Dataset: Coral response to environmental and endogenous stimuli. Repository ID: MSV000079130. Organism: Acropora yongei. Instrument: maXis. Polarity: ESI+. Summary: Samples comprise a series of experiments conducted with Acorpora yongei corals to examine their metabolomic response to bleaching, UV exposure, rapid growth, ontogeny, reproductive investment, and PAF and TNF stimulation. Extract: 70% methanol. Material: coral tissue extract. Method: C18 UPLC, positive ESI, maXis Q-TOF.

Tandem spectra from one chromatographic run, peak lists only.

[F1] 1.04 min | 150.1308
108.0794	12.1
117.0749	13.4
120.0822	31.5
123.0670	16.1
134.0973	44.1
135.1059	100.0
136.1079	18.1
136.9772	15.6
148.1109	12.3
150.1304	24.9

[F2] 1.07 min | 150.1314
116.9336	11.8
120.0840	29.8
120.9436	11.1
133.9361	10.9
134.0959	24.4
134.9478	8.9
135.0115	4.6
135.1058	100.0
136.1075	10.5
150.1287	10.5

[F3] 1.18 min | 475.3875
133.0497	29.0
149.0444	33.9
200.0612	44.1
207.0704	81.9
208.0726	54.4
209.0667	26.9
223.0644	100.0
224.0650	30.7
225.0814	24.0
473.3235	52.9

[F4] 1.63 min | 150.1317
106.0677	20.5
110.9744	18.5
116.9360	19.2
120.0797	22.9
121.0881	18.5
134.0968	52.7
134.9422	23.3
135.1062	100.0
136.1087	18.2
136.9772	18.5

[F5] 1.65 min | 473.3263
133.0534	22.0
149.0458	39.4
200.0629	50.1
202.0650	35.9
203.0591	20.3
207.0726	100.0
223.0656	72.8
314.2083	20.3
324.9306	20.3
358.1808	19.7

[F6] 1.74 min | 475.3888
133.0520	30.3
149.0460	32.3
200.0673	22.5
202.0628	25.7
207.0717	80.5
208.0737	18.9
223.0654	100.0
224.0700	21.9
225.0863	20.7
473.3196	34.1

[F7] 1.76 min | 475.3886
149.0450	40.8
200.0683	23.9
207.0675	100.0
208.0723	24.8
223.0636	89.3
225.0623	24.8
242.0693	21.5
268.1267	23.3
343.8154	21.2
473.3233	42.9

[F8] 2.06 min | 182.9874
97.9703	100.0
106.9628	40.4
116.9340	37.6
133.9808	45.7
134.9411	27.1
142.9845	40.7
152.9510	28.4
158.9736	27.1
172.9674	31.5
174.9763	34.3

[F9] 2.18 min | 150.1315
100.9568	12.9
111.0122	12.1
116.9311	40.6
118.0719	14.0
118.9277	14.8
120.0838	12.1
134.0982	38.8
134.1376	11.9
134.9394	14.2
135.1052	100.0

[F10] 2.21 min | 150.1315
106.0675	22.9
108.0897	19.4
116.9313	17.7
118.0697	30.6
120.0841	37.7
134.0987	69.0
134.9398	31.6
135.1046	100.0
136.1085	17.7
136.1283	20.6

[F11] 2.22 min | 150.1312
105.0676	16.3
110.9755	16.0
116.9341	13.1
117.0663	22.9
120.0828	13.3
124.0182	13.6
134.0980	50.7
134.9451	31.2
135.1058	100.0
136.1113	13.3

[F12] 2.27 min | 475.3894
149.0491	19.8
200.0641	24.3
202.0563	18.8
207.0726	100.0
208.0719	31.4
223.0635	94.8
224.0647	23.5
225.0838	22.3
363.8639	16.8
473.3220	43.1

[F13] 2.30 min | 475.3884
133.0499	40.2
149.0443	39.2
176.9931	24.3
200.0653	53.2
202.0629	28.9
207.0672	100.0
208.0648	42.5
223.0639	66.8
224.0669	24.9
473.3217	35.9

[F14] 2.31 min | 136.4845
89.9531	34.8
97.9587	100.0
115.9697	17.9
116.9359	60.7
116.9867	18.2
124.9760	36.3
133.9591	30.7
133.9782	52.7
134.9413	79.4
134.9792	21.1

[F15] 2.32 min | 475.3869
149.0459	100.0
200.0634	31.3
207.0699	94.8
209.0688	27.1
223.0640	99.0
265.8911	27.5
360.8660	25.1
397.3745	29.6
423.7965	26.1
473.3203	52.2

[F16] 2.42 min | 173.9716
114.9956	19.5
115.9708	16.3
116.9331	20.6
117.9401	17.4
133.9855	18.9
136.9411	21.9
138.9544	64.7
142.9875	26.8
152.9512	18.9
156.9652	100.0

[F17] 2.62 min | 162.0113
97.9587	32.1
102.9570	17.7
106.9652	32.6
124.9741	44.3
126.9745	18.8
128.9669	18.8
133.9793	100.0
134.9457	25.3
142.9902	17.7
146.9804	18.2

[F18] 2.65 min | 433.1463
98.0257	25.3
129.9962	43.7
134.0329	25.8
158.0268	30.0
162.0242	34.2
201.0705	100.0
242.0633	22.9
287.0729	26.0
332.4098	20.8
365.8598	24.5

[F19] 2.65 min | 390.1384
98.0601	65.6
129.9966	32.8
144.0670	100.0
158.0275	50.0
255.8819	24.0
274.8506	28.6
310.8870	26.0
351.8475	24.4
358.8968	22.7
359.8475	22.7

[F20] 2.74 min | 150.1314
90.9771	12.9
107.9636	12.0
116.9336	11.6
119.0753	11.6
120.0827	20.5
134.0975	53.4
134.9459	24.0
135.1053	100.0
136.1065	26.3
136.1307	11.4

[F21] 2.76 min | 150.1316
106.0676	10.2
116.9309	8.3
118.0698	10.9
119.9674	7.7
120.0822	12.2
122.0987	7.6
134.0989	40.2
134.9428	7.4
135.1054	100.0
136.1080	14.2

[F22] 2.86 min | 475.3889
133.0516	30.3
149.0449	26.9
207.0685	100.0
208.0674	34.6
209.9598	19.5
223.0656	70.3
241.0890	22.7
273.8979	22.1
288.8994	20.4
473.3210	32.0

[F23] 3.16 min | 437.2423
121.1013	82.5
244.8890	87.5
281.8895	86.2
284.3507	90.0
291.9380	96.2
309.8875	82.5
362.3849	93.7
385.2222	82.5
396.8628	100.0
405.1961	92.5

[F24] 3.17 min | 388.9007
149.0235	100.0
195.9615	20.7
269.9171	26.2
280.8446	23.6
290.9086	22.3
292.9057	27.2
312.9020	28.5
326.8597	22.3
346.2275	22.6
365.3726	25.6

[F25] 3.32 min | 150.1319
101.9918	8.2
116.9334	9.4
119.9650	8.0
120.0821	21.2
121.0924	8.0
134.0975	63.7
135.1050	100.0
136.1128	14.9
140.9535	9.6
150.1295	16.8

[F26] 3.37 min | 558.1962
144.0684	65.9
155.0286	28.6
269.0579	21.2
284.0689	18.2
287.0699	41.3
312.1006	100.0
352.0460	18.0
363.2075	23.0
398.0974	32.8
415.1245	50.0

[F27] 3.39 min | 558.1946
144.0664	35.0
241.0251	25.4
269.0648	31.0
287.0695	42.1
312.0993	100.0
313.1040	35.3
314.1075	25.1
366.0738	25.6
398.0985	74.6
483.1600	22.8

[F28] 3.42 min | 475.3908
167.0558	24.7
207.0676	100.0
208.0728	18.4
223.0642	78.1
237.1068	21.6
270.1296	18.9
336.1864	17.5
341.2482	17.5
357.8566	21.1
473.3181	69.3

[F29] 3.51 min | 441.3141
116.0724	61.8
185.1657	100.0
186.1742	12.9
213.1612	58.5
214.1650	14.4
229.1560	29.3
246.1925	7.3
338.8702	7.6
363.8526	7.8
375.9858	7.9

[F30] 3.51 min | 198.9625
120.9538	23.4
122.9497	61.7
138.9539	35.1
139.9583	15.0
140.9608	70.8
146.9634	14.3
156.9657	37.4
158.9696	100.0
174.9740	35.3
176.9818	67.8

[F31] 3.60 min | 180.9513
98.9858	100.0
99.0082	10.8
116.9323	22.9
118.9190	10.5
120.9306	11.4
136.9337	18.1
140.9620	14.3
150.9100	9.8
152.9520	9.5
170.9144	9.7

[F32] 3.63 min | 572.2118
144.0672	24.6
155.0277	18.2
255.0454	14.1
280.0749	16.1
283.0761	27.7
287.0719	31.8
326.1167	100.0
327.1222	18.2
412.1149	41.8
429.1423	25.2

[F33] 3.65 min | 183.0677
98.9855	100.0
115.9715	18.4
116.9329	16.1
124.9753	31.2
140.9612	44.9
142.9857	19.4
152.9548	13.0
156.9765	12.3
158.9736	13.9
176.9819	24.4

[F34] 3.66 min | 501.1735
201.0730	31.7
209.0004	33.8
227.0147	39.7
248.7910	23.1
255.0451	60.3
283.0745	100.0
320.2444	22.8
326.1172	29.5
384.8979	23.1
392.1291	23.7

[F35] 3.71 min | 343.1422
166.0324	19.0
183.0634	100.0
206.8683	21.0
245.0292	19.7
267.8645	23.9
288.9500	19.0
292.3598	21.6
294.3299	19.3
303.8530	29.2
341.2410	19.7

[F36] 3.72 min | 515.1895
98.0616	29.0
144.0686	69.3
163.0864	20.0
227.0162	18.9
237.0794	18.7
255.0430	19.4
257.0409	17.6
283.0737	100.0
326.1174	41.7
372.1257	24.3

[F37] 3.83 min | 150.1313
107.0743	5.8
116.9385	7.7
120.0810	18.6
121.0879	9.9
134.0983	53.9
135.1052	100.0
136.1105	14.8
137.1194	7.4
138.0906	6.8
150.1288	27.1

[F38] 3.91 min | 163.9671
88.9560	33.2
98.9617	19.6
106.9641	67.1
115.9701	31.2
122.0167	24.3
133.9817	100.0
134.9427	42.3
135.1040	26.8
142.9869	34.0
163.9634	27.6

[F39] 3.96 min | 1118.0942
194.1189	5.4
197.0787	100.0
198.0840	13.0
199.0871	4.4
202.2403	4.3
780.0832	5.1
939.7319	5.1
943.9815	14.2
971.0535	4.8
1046.6921	7.2

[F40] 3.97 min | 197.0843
110.9767	21.6
116.9314	22.6
120.9479	17.7
130.9690	20.1
138.9539	75.5
140.9570	25.5
156.9624	100.0
158.9709	22.6
166.9439	16.7
174.9728	27.4

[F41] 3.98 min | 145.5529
88.9556	20.2
97.9607	65.3
104.0112	35.0
106.0063	90.2
109.0000	21.9
110.9760	100.0
124.0163	45.8
128.9872	53.5
135.9728	24.2
138.9707	58.3

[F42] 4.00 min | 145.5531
104.0119	100.0
106.0063	61.6
110.9744	95.2
115.9714	26.3
122.0203	37.7
124.0185	28.4
124.9731	38.4
128.9883	31.5
133.9615	27.3
142.9854	43.6

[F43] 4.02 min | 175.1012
101.0250	100.0
131.9513	12.1
132.0725	12.1
134.9422	14.7
149.9240	14.3
156.9640	22.8
157.9592	12.6
158.9682	12.1
162.9518	11.9
168.9765	12.4

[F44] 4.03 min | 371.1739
180.9441	14.5
197.0797	100.0
258.9119	14.9
274.8440	13.0
274.9034	12.4
283.8980	17.2
290.9631	12.8
299.2018	18.4
320.8753	12.0
337.8869	13.2

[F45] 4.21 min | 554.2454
173.0231	23.7
193.1220	34.9
231.1730	42.1
277.1798	100.0
278.1855	29.0
296.1903	23.4
351.2154	44.4
352.2151	24.7
352.2393	25.7
388.4790	23.7

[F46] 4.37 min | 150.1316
103.0558	5.9
107.0736	13.7
108.0815	14.1
116.9695	6.3
120.0814	23.0
121.0866	15.4
134.0982	62.7
135.1062	100.0
136.1075	18.3
150.1279	22.1

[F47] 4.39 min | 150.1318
93.0740	4.8
94.0628	4.9
105.0607	6.8
107.0722	6.8
120.0818	14.3
132.9660	4.7
134.0985	23.9
135.1053	100.0
136.1086	13.1
150.1298	11.2

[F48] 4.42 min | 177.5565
97.9941	38.3
98.0226	29.2
107.9773	65.0
123.9719	100.0
125.9870	37.7
141.9827	80.2
152.0018	83.7
158.9685	38.6
159.9921	30.0
170.0131	58.1

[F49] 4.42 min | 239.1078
97.0384	11.1
98.0255	100.0
99.0286	15.3
109.0416	11.4
121.0400	19.9
147.0202	13.9
149.9800	11.6
165.0293	67.8
166.0334	17.7
219.0768	10.8

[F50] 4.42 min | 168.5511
98.0202	11.6
107.9794	15.2
109.1019	11.9
121.0422	10.0
123.9726	100.0
128.9600	11.4
141.9834	18.5
145.1068	10.4
150.0604	12.1
159.9980	10.6

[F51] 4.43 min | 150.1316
91.0561	6.1
108.0795	9.4
120.0833	14.2
122.0954	8.3
134.0978	41.2
134.1758	6.6
135.1055	100.0
136.1105	5.0
148.1237	6.4
150.1300	23.7

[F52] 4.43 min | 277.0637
98.0248	20.2
107.9769	63.9
123.9734	49.9
135.9695	25.5
140.0008	21.2
152.0025	100.0
166.0193	39.1
170.0130	69.6
184.0296	27.5
188.0242	52.2

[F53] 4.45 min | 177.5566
97.9941	27.8
98.0245	13.3
107.9764	52.0
123.9726	100.0
125.9877	20.9
129.0142	14.6
140.9586	16.1
141.9812	31.7
152.0027	56.3
170.0151	75.9

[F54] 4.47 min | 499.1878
107.0865	11.3
261.0843	100.0
262.0890	16.9
263.1549	11.7
291.0067	14.4
303.8283	11.5
346.8737	14.4
354.3338	12.5
357.8827	11.9
391.3314	11.7

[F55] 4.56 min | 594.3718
104.1100	68.3
132.1035	29.3
361.1248	18.9
382.2480	18.0
382.8592	18.0
558.3399	64.6
559.3391	25.4
576.3546	100.0
577.3589	32.3
594.3729	36.5

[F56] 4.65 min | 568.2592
137.0616	44.7
231.1756	36.8
249.1857	48.7
260.0480	14.3
277.1815	100.0
278.1841	16.7
351.2163	56.5
383.2414	20.9
383.8760	12.1
446.1374	11.2

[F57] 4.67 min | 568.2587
137.0577	14.8
249.1873	13.9
250.1852	15.5
277.1833	100.0
278.1840	34.5
351.2172	44.1
401.1641	17.6
419.4688	13.5
422.3759	12.8
472.8954	13.3

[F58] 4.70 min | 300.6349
204.1308	19.8
210.1039	17.2
211.1118	17.4
217.1117	17.7
218.1087	16.9
226.1260	36.3
235.1257	78.8
244.1335	100.0
253.1364	55.9
264.1578	18.4

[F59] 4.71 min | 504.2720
144.0658	67.1
162.0237	65.8
181.1797	47.6
296.8962	42.9
342.1938	42.9
397.9261	49.0
486.2431	100.0
487.2516	73.8
487.2936	51.0
488.2861	43.6

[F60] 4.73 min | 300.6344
184.0719	50.5
194.9149	37.3
199.0886	38.3
216.9611	39.3
240.1022	44.9
244.1340	100.0
248.9355	38.3
252.9204	37.7
253.1414	64.3
284.1362	56.6
